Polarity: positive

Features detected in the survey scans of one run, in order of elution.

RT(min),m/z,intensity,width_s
7.55,384.173,1.2e1,5
7.55,117.963,9.1e0,10
7.56,376.317,2.5e1,5
7.56,178.134,9.1e0,2
7.58,111.522,1.3e1,11
7.58,324.107,1.1e1,3
7.59,363.294,8.1e0,7
7.59,182.986,2.1e1,5
7.59,166.133,6.1e0,6
7.60,139.987,1.5e1,4
7.60,185.987,1.0e1,3
7.61,155.009,2.3e1,7
7.61,165.130,1.8e1,5
7.61,147.125,1.4e1,4
7.63,377.316,6.1e0,5
7.64,600.336,4.0e1,6
7.64,596.329,2.0e1,4
7.64,547.163,8.1e0,4
7.64,133.108,4.4e1,7
7.64,119.088,3.7e1,7
7.64,137.137,3.6e1,8
7.64,752.337,1.1e1,4
7.64,391.300,9.1e0,4
7.65,119.091,3.9e1,6
7.65,135.123,3.5e1,5
7.65,309.111,1.9e1,11
7.65,123.085,1.4e1,3
7.65,167.152,1.4e1,5
7.65,107.081,8.1e0,4
7.66,149.136,4.1e1,5
7.66,133.105,2.9e1,5
7.66,128.960,2.8e1,4
7.66,198.159,2.2e1,4
7.66,749.312,1.8e1,5
7.66,113.100,1.0e1,3
7.67,266.070,2.9e1,4
7.67,366.156,2.7e1,3
7.67,277.094,1.2e1,4
7.68,177.135,1.7e1,4
7.71,237.149,1.5e1,4
7.72,130.970,3.6e1,4
7.72,268.084,2.5e1,5
7.72,111.988,2.1e1,2
7.73,159.970,1.1e1,5
7.74,237.154,1.5e1,5
7.74,114.979,1.2e1,4
7.75,112.961,1.3e1,10
7.75,143.962,9.1e0,5
7.75,369.017,8.1e0,2
7.75,111.989,2.1e1,7
7.76,135.123,1.5e1,5
7.76,112.520,7.1e0,9
7.77,115.969,1.7e1,10
7.77,309.123,1.0e1,2
7.77,297.106,7.1e0,3
7.77,115.080,6.9e0,5
7.79,186.962,3.1e1,3
7.79,171.994,1.1e1,4
7.79,102.035,8.1e0,5
7.81,140.998,7.9e0,7
7.81,268.075,6.1e0,4
7.82,303.889,1.0e1,5
7.83,100.513,1.7e1,16
7.83,137.987,9.1e0,6
7.84,128.957,4.4e1,21
7.84,169.983,1.6e1,8
7.85,111.524,9.1e0,6
7.86,182.988,2.4e1,6
7.86,139.996,1.7e1,4
7.86,172.003,1.1e1,7
7.86,124.963,5.1e0,7
7.86,257.235,2.7e1,9
7.87,487.300,1.2e1,3
7.87,113.019,8.1e0,4
7.88,130.972,4.4e1,37
7.88,602.363,1.1e1,7
7.89,639.260,3.0e1,4
7.89,110.023,2.9e1,7
7.89,531.292,2.5e1,8
7.90,142.967,1.7e1,6
7.90,532.318,8.1e0,6
7.90,681.273,8.1e0,6
7.90,130.014,7.1e0,4
7.92,102.094,2.4e1,29
7.92,114.973,7.9e0,6
7.94,607.306,1.0e1,3
7.94,117.943,5.3e0,5
7.95,185.992,2.3e1,6
7.95,111.992,1.9e1,7
7.95,682.295,6.1e0,3
7.95,125.973,5.1e0,4
7.96,680.284,9.1e0,4
7.97,201.017,3.0e1,4
7.98,111.986,1.7e1,4
7.99,241.894,1.5e1,6
8.00,155.006,4.2e1,26
8.00,602.363,1.1e1,3
8.00,172.003,9.3e0,3
8.00,113.019,6.1e0,3
8.01,301.266,2.7e1,3
